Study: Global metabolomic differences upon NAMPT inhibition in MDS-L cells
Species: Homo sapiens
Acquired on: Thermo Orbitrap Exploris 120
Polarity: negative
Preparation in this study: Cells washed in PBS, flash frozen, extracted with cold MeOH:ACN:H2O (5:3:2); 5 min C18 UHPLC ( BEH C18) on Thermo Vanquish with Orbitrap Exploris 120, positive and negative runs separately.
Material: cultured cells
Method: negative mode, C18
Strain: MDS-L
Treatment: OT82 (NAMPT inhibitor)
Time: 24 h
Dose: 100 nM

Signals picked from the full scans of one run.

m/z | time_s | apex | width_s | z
262.976 | 108 | 5.9e4 | 2 | -
443.229 | 108 | 4.6e4 | 5 | -
485.239 | 108 | 4.0e4 | 2 | -
456.181 | 108 | 3.1e5 | 1 | -
301.166 | 108 | 3.0e5 | 2 | 1
338.245 | 108 | 1.8e5 | 1 | -
247.072 | 108 | 1.2e5 | 1 | -
277.123 | 108 | 6.8e4 | 1 | -
205.072 | 108 | 4.6e4 | 1 | -
261.098 | 108 | 4.4e4 | 2 | -
350.109 | 108 | 2.9e4 | 2 | -
173.118 | 108 | 3.5e5 | 3 | -
497.335 | 108 | 2.5e5 | 1 | 1
245.139 | 108 | 2.2e5 | 2 | -
519.149 | 108 | 1.3e5 | 2 | -
319.133 | 108 | 1.2e5 | 2 | -
347.135 | 108 | 7.0e4 | 4 | -
451.329 | 108 | 6.9e4 | 1 | -
301.202 | 108 | 6.0e4 | 3 | -
193.090 | 108 | 4.9e4 | 2 | -
277.129 | 108 | 4.7e4 | 2 | -
237.113 | 108 | 4.3e4 | 3 | -
511.350 | 109 | 3.6e5 | 2 | 1
600.390 | 109 | 3.5e5 | 2 | 1
569.265 | 109 | 3.1e5 | 2 | 1
268.983 | 109 | 2.5e5 | 1 | -
287.114 | 109 | 2.4e5 | 4 | 1
312.973 | 109 | 1.8e5 | 1 | -
624.434 | 109 | 1.4e5 | 1 | -
289.166 | 109 | 1.4e5 | 2 | -
289.129 | 109 | 1.4e5 | 5 | -
355.110 | 109 | 1.2e5 | 2 | -
157.069 | 109 | 9.4e4 | 5 | -
323.090 | 109 | 9.4e4 | 3 | -
682.349 | 109 | 9.3e4 | 1 | -
333.192 | 109 | 7.7e4 | 5 | -
281.143 | 109 | 6.9e4 | 2 | -
511.183 | 109 | 5.1e4 | 1 | -
345.155 | 109 | 3.6e5 | 5 | 1
115.076 | 109 | 3.5e5 | 3 | -
227.129 | 109 | 2.0e5 | 4 | -
303.145 | 109 | 1.8e5 | 4 | -
279.127 | 109 | 1.7e5 | 2 | -
627.408 | 109 | 1.4e5 | 2 | -
259.119 | 109 | 1.4e5 | 5 | -
319.140 | 109 | 1.3e5 | 4 | -
498.290 | 109 | 1.3e5 | 1 | -
162.046 | 109 | 1.2e5 | 2 | -
301.121 | 109 | 9.2e4 | 1 | -
122.025 | 109 | 8.6e4 | 58 | -
101.061 | 109 | 7.9e4 | 31 | -
381.132 | 109 | 7.6e4 | 3 | -
219.088 | 109 | 7.4e4 | 2 | -
207.103 | 109 | 7.1e4 | 3 | -
163.025 | 109 | 6.6e4 | 2 | -
713.474 | 109 | 6.3e4 | 1 | -
245.176 | 109 | 5.3e4 | 3 | -
457.244 | 109 | 4.3e4 | 2 | -
251.096 | 109 | 4.2e4 | 1 | -
383.208 | 109 | 3.4e4 | 4 | -
112.040 | 109 | 3.3e4 | 47 | -
298.943 | 109 | 3.6e5 | 1 | -
448.307 | 109 | 9.5e4 | 2 | -
180.056 | 109 | 9.4e4 | 2 | -
359.135 | 109 | 8.3e4 | 5 | -
661.271 | 109 | 7.8e4 | 1 | -
211.061 | 109 | 7.0e4 | 4 | -
339.181 | 109 | 5.5e4 | 3 | -
344.979 | 109 | 4.9e4 | 2 | -
337.106 | 109 | 4.8e4 | 5 | -
80.002 | 109 | 3.8e4 | 36 | -
367.153 | 109 | 3.2e4 | 2 | -
375.166 | 110 | 1.6e5 | 5 | -
275.114 | 110 | 7.3e4 | 7 | -
321.111 | 110 | 7.0e4 | 3 | -
573.292 | 110 | 6.6e4 | 1 | -
333.119 | 110 | 6.4e4 | 4 | -
392.156 | 110 | 4.9e4 | 2 | -
111.009 | 110 | 4.5e4 | 9 | -
469.244 | 110 | 3.9e4 | 2 | -
405.176 | 110 | 3.7e4 | 4 | -
357.228 | 110 | 3.6e4 | 1 | -
209.112 | 110 | 2.8e4 | 1 | -
301.041 | 110 | 2.1e5 | 4 | -
389.182 | 110 | 1.6e5 | 6 | -
533.224 | 110 | 1.5e5 | 2 | -
249.153 | 110 | 1.4e5 | 2 | -
343.176 | 110 | 1.2e5 | 7 | -
389.218 | 110 | 1.1e5 | 3 | -
262.096 | 110 | 1.1e5 | 2 | -
93.001 | 110 | 9.5e4 | 4 | -
207.051 | 110 | 4.4e4 | 3 | -
525.219 | 110 | 4.3e4 | 1 | -
237.150 | 110 | 3.8e4 | 1 | -
186.085 | 110 | 3.7e4 | 2 | -
406.172 | 110 | 3.7e4 | 1 | -
175.080 | 110 | 1.4e5 | 4 | -
355.018 | 110 | 1.2e5 | 5 | -
303.109 | 110 | 9.0e4 | 4 | -
297.171 | 110 | 8.3e4 | 7 | -
71.014 | 110 | 7.6e4 | 62 | -
313.202 | 110 | 6.4e4 | 4 | -
325.148 | 110 | 6.2e4 | 2 | -
225.008 | 110 | 5.8e4 | 1 | -
209.082 | 110 | 5.7e4 | 4 | -
380.051 | 110 | 5.5e4 | 4 | -
213.077 | 110 | 5.3e4 | 16 | -
118.016 | 110 | 4.8e4 | 13 | -
117.056 | 110 | 4.4e4 | 6 | -
391.161 | 110 | 4.3e4 | 3 | -
97.030 | 110 | 3.6e4 | 5 | -
271.119 | 110 | 3.9e5 | 4 | 1
317.124 | 110 | 3.7e5 | 4 | 1
300.044 | 110 | 2.8e5 | 4 | -
87.009 | 110 | 2.3e5 | 8 | -
333.156 | 110 | 1.5e5 | 6 | -
377.182 | 110 | 1.2e5 | 3 | -
363.166 | 110 | 1.2e5 | 2 | -
307.065 | 110 | 1.1e5 | 5 | -
267.160 | 110 | 9.8e4 | 2 | -
195.103 | 110 | 8.8e4 | 4 | -
391.197 | 110 | 8.5e4 | 11 | -
211.097 | 110 | 7.2e4 | 6 | -
197.082 | 110 | 7.0e4 | 8 | -
305.124 | 110 | 6.8e4 | 4 | -
167.071 | 110 | 6.8e4 | 10 | -
128.005 | 110 | 6.4e4 | 15 | -
142.975 | 110 | 5.5e4 | 10 | -
461.239 | 110 | 5.4e4 | 5 | -
235.101 | 110 | 4.9e4 | 4 | -
309.092 | 110 | 4.8e4 | 4 | -
229.072 | 110 | 3.7e4 | 3 | -
409.164 | 110 | 3.3e4 | 1 | -
185.082 | 111 | 3.4e5 | 4 | -
365.137 | 111 | 2.0e5 | 3 | -
175.062 | 111 | 1.7e5 | 2 | -
307.095 | 111 | 1.6e5 | 3 | -
271.155 | 111 | 1.3e5 | 6 | -
353.137 | 111 | 1.2e5 | 2 | -
355.029 | 111 | 1.0e5 | 4 | -
227.092 | 111 | 8.8e4 | 7 | -
377.076 | 111 | 8.8e4 | 4 | -
119.035 | 111 | 8.5e4 | 29 | -
303.181 | 111 | 8.3e4 | 3 | -
379.116 | 111 | 8.0e4 | 4 | -
345.119 | 111 | 6.7e4 | 5 | -
427.219 | 111 | 6.4e4 | 2 | -
263.060 | 111 | 5.7e4 | 4 | -
171.066 | 111 | 5.5e4 | 8 | -
313.148 | 111 | 5.3e4 | 2 | -
437.195 | 111 | 5.1e4 | 2 | -
360.065 | 111 | 4.7e4 | 1 | -
380.156 | 111 | 4.7e4 | 2 | -
141.056 | 111 | 4.6e4 | 6 | -
111.045 | 111 | 4.4e4 | 5 | -
169.051 | 111 | 4.3e4 | 3 | -
423.006 | 111 | 4.2e4 | 2 | -
390.185 | 111 | 4.2e4 | 2 | -
241.108 | 111 | 2.6e5 | 3 | -
259.155 | 111 | 2.3e5 | 3 | -
331.176 | 111 | 1.9e5 | 6 | -
281.088 | 111 | 1.7e5 | 5 | -
89.024 | 111 | 1.6e5 | 28 | -
587.308 | 111 | 1.3e5 | 2 | -
401.218 | 111 | 1.1e5 | 8 | -
394.976 | 111 | 1.0e5 | 2 | -
297.065 | 111 | 8.6e4 | 8 | -
181.087 | 111 | 8.5e4 | 8 | -
261.985 | 111 | 7.9e4 | 24 | -
389.145 | 111 | 7.3e4 | 4 | -
433.208 | 111 | 7.3e4 | 7 | -
367.032 | 111 | 5.6e4 | 5 | -
335.127 | 111 | 5.3e4 | 2 | -
381.102 | 111 | 4.4e4 | 4 | -
406.136 | 111 | 3.9e4 | 2 | -
257.103 | 111 | 3.1e5 | 4 | 1
297.135 | 111 | 2.2e5 | 6 | -
339.003 | 111 | 1.9e5 | 5 | -
377.022 | 111 | 1.8e5 | 4 | -
403.234 | 111 | 1.8e5 | 2 | -
315.137 | 111 | 1.6e5 | 1 | -
423.179 | 111 | 1.3e5 | 2 | -
146.025 | 111 | 1.3e5 | 5 | -
265.142 | 111 | 1.1e5 | 1 | -
254.176 | 111 | 1.1e5 | 1 | -
273.098 | 111 | 1.1e5 | 5 | -
293.080 | 111 | 1.1e5 | 3 | -
225.150 | 111 | 9.3e4 | 2 | -
199.098 | 111 | 9.0e4 | 10 | -
339.163 | 111 | 8.6e4 | 2 | -
197.118 | 111 | 7.5e4 | 6 | -
223.101 | 111 | 7.0e4 | 4 | -
392.167 | 111 | 6.7e4 | 1 | -
450.198 | 111 | 5.4e4 | 2 | -
311.113 | 111 | 5.3e4 | 3 | -
139.076 | 111 | 4.5e4 | 6 | -
223.046 | 111 | 4.3e4 | 2 | -
84.991 | 111 | 4.0e4 | 1 | -
331.972 | 111 | 3.7e4 | 3 | -
187.061 | 111 | 3.5e4 | 4 | -
